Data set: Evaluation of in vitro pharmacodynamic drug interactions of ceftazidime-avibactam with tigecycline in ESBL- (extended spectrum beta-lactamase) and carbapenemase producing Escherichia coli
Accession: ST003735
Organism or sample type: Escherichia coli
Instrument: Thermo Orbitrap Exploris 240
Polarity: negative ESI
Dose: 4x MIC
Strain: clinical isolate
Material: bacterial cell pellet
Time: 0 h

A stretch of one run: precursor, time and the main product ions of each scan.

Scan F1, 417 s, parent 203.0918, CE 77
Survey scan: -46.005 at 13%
ProductMz	49.6613	51.8292	59.0140	60.6366	96.7295	103.2505	121.0888	134.4368
Height	5	5	22	5	5	5	100	5

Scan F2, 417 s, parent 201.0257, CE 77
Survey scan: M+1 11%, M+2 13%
ProductMz	47.8162	53.6865	59.0139	75.3418	82.6207	86.5465	116.7384	138.5543	157.0361	175.0279
Height	6	7	100	6	6	7	6	7	8	6

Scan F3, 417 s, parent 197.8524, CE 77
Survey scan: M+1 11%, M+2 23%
ProductMz	45.4381	61.9884	110.7462	116.0722
Height	9	100	11	45

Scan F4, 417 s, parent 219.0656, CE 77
ProductMz	56.4939	77.4359	77.4904	111.9729	121.0883	182.4845
Height	20	19	16	19	100	17

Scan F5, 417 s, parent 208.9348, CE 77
ProductMz	94.1144	99.1021	119.0626	129.8729
Height	100	86	82	73

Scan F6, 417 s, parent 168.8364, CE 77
ProductMz	92.7890	124.6812	168.8367
Height	6	6	100

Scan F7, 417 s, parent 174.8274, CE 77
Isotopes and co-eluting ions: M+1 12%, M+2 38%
ProductMz	53.3352	135.4017	164.4545	174.8292
Height	12	13	16	100

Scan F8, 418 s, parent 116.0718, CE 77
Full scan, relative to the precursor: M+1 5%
ProductMz	44.9983	116.0719
Height	1	100

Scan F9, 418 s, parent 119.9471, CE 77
ProductMz	61.9884	73.9088	104.9036
Height	100	6	7

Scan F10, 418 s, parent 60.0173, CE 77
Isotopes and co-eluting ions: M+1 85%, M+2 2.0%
ProductMz	60.0173
Height	100

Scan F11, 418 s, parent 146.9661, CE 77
ProductMz	45.9936	61.9885
Height	4	100

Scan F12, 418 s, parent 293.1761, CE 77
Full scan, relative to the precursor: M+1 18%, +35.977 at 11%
ProductMz	71.0143	147.0099	177.0916	192.1166	193.1606	220.1465	221.1548	236.1058
Height	9	4	5	8	5	57	100	56

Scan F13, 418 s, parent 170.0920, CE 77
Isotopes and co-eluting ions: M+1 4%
ProductMz	72.0093	109.0761	115.8427	153.0657	170.0927
Height	58	22	23	100	72

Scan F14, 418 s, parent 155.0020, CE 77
ProductMz	41.5783	47.7580	50.4047	52.0485	116.6083
Height	86	100	85	86	91

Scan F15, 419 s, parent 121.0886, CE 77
ProductMz	121.0588	121.0652	121.0887	121.1102	121.1244
Height	1	1	100	1	1

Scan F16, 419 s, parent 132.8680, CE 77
ProductMz	45.0131	47.0518	132.8681
Height	2	2	100

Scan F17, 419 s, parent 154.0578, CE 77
ProductMz	47.9995	67.8326	81.3528	95.5303	98.0661	125.3529
Height	100	5	4	4	5	5

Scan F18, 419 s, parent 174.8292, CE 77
ProductMz	43.9528	60.8428	62.4045	82.0656	90.2978	174.8284
Height	12	11	11	12	12	100

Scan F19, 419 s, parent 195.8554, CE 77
ProductMz	61.9884	68.9510	70.7563	93.5535	114.3401	135.2957	141.7668
Height	100	13	16	12	16	13	14

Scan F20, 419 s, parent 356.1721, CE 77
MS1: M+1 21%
ProductMz	75.6948	105.3744	127.0438	147.8546	164.7709	202.2115	209.3074	345.4850
Height	96	92	88	98	86	95	100	88

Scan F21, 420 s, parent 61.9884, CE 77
ProductMz	45.9935	61.9885
Height	7	100

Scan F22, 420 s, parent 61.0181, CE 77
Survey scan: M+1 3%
ProductMz	61.0181
Height	100

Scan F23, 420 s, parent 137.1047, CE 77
ProductMz	87.0853	90.8827	99.9263	105.9668	137.1048
Height	3	3	7	4	100

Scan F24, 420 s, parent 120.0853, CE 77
ProductMz	52.1171	61.9885	103.5720	120.0855
Height	6	92	5	100

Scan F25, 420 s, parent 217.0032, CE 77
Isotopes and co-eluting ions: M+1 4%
ProductMz	59.0140	89.8772	174.9933	175.1929
Height	100	7	24	7

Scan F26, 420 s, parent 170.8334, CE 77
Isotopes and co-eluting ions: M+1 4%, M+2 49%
ProductMz	127.0765	170.8336
Height	27	100

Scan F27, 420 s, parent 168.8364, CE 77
ProductMz	43.6065	65.3005	74.4587	83.3971	95.9668	109.3467	120.3745	168.8364
Height	4	4	4	4	4	4	4	100

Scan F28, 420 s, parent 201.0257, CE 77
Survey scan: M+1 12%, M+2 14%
ProductMz	59.0139	61.9884	97.0313	116.1396	157.0357	201.0253
Height	100	7	5	5	7	8

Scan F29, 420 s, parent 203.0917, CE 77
ProductMz	48.6417	59.0140	84.4591	121.0885	136.5236	180.1738
Height	10	38	9	100	10	12

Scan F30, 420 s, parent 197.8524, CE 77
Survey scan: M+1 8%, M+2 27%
ProductMz	61.9883	71.8226	109.9597	116.0717	133.7669	182.5619
Height	100	12	10	24	10	10

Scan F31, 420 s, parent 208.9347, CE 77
ProductMz	65.1260	76.5830	85.8462	108.8834	167.9492	202.2312
Height	87	78	93	81	80	100

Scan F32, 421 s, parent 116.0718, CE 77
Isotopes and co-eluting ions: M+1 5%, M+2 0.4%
ProductMz	48.9449	116.0719
Height	1	100

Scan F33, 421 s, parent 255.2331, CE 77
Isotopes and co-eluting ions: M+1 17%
ProductMz	56.1512	255.2332
Height	2	100

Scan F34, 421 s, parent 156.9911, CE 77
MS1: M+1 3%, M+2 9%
ProductMz	59.0139	111.3028	141.4057
Height	100	6	7

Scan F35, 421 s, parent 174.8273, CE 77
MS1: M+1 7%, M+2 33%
ProductMz	41.6102	75.1084	101.4949	104.0155	174.8288
Height	14	11	11	12	100

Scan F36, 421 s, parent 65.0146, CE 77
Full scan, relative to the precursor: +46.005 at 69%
ProductMz	65.0146
Height	100

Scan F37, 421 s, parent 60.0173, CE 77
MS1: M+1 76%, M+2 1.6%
ProductMz	60.0173
Height	100

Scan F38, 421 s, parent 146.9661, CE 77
ProductMz	45.9935	61.9884
Height	5	100

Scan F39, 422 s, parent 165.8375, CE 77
ProductMz	47.4263	59.6160	62.9989	77.4675	79.9578	87.3365	105.3861	107.1587	165.8372
Height	16	16	22	15	22	16	14	17	100

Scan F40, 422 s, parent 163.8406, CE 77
ProductMz	53.4021	63.7791	73.0185	74.3662	74.7790	87.8542	143.7979	163.8417
Height	16	21	16	20	16	17	21	100

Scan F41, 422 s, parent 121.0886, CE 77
ProductMz	121.0299	121.0661	121.0887
Height	1	1	100

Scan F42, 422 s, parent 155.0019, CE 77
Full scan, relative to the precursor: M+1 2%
ProductMz	77.0751	130.4737
Height	100	85

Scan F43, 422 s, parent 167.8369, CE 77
ProductMz	51.3360	67.1494	76.4948	93.3431	132.8682	149.3092	155.5985	167.8345
Height	22	24	21	20	100	25	26	28

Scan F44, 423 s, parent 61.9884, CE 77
ProductMz	45.9935	61.9885
Height	7	100

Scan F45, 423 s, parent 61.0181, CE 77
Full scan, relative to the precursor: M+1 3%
ProductMz	61.0182
Height	100

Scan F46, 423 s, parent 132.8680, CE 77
ProductMz	44.8046	46.1546	49.7205	63.3755	65.6043	80.3752	132.8681
Height	3	3	2	2	2	2	100

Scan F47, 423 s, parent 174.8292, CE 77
ProductMz	51.1156	64.2782	70.3861	103.7777	125.0379	174.8286
Height	8	9	9	8	9	100

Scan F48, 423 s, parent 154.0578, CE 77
ProductMz	47.9995	50.6675	88.6782
Height	100	5	6

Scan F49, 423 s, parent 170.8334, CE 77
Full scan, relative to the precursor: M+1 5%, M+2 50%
ProductMz	43.6600	127.0771	170.8336
Height	2	3	100

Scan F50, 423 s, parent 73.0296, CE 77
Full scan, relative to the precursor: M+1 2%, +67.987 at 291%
ProductMz	58.9079	73.0296
Height	4	100

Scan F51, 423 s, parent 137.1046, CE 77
ProductMz	69.9634	94.9809	99.9257	137.1047
Height	3	5	6	100

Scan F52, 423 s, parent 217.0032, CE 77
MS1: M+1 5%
ProductMz	59.0139	116.0726	174.9921	217.0031
Height	100	3	31	10

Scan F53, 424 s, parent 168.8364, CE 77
ProductMz	63.0855	118.8814	127.1693	133.8729	168.8366
Height	2	2	2	2	100

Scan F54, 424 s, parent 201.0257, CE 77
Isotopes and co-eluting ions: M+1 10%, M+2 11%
ProductMz	59.0140	61.9886	157.0359	201.0264
Height	100	4	9	5

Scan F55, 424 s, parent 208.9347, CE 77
ProductMz	96.6175	131.2501	175.9151	179.6138
Height	92	100	91	87

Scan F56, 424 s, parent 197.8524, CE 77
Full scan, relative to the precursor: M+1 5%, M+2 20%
ProductMz	61.9885	74.0285	117.0659	132.0005
Height	100	6	6	6

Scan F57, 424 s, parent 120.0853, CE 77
ProductMz	45.8195	61.9885	120.0856
Height	7	100	78

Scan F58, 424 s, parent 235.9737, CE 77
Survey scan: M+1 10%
ProductMz	59.0139	70.1946	110.8504	125.3673	157.7335
Height	100	9	10	9	10

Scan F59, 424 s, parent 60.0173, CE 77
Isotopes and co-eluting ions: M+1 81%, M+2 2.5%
ProductMz	60.0173
Height	100

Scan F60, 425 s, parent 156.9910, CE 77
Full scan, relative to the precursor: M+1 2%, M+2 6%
ProductMz	46.0681	59.0139
Height	5	100
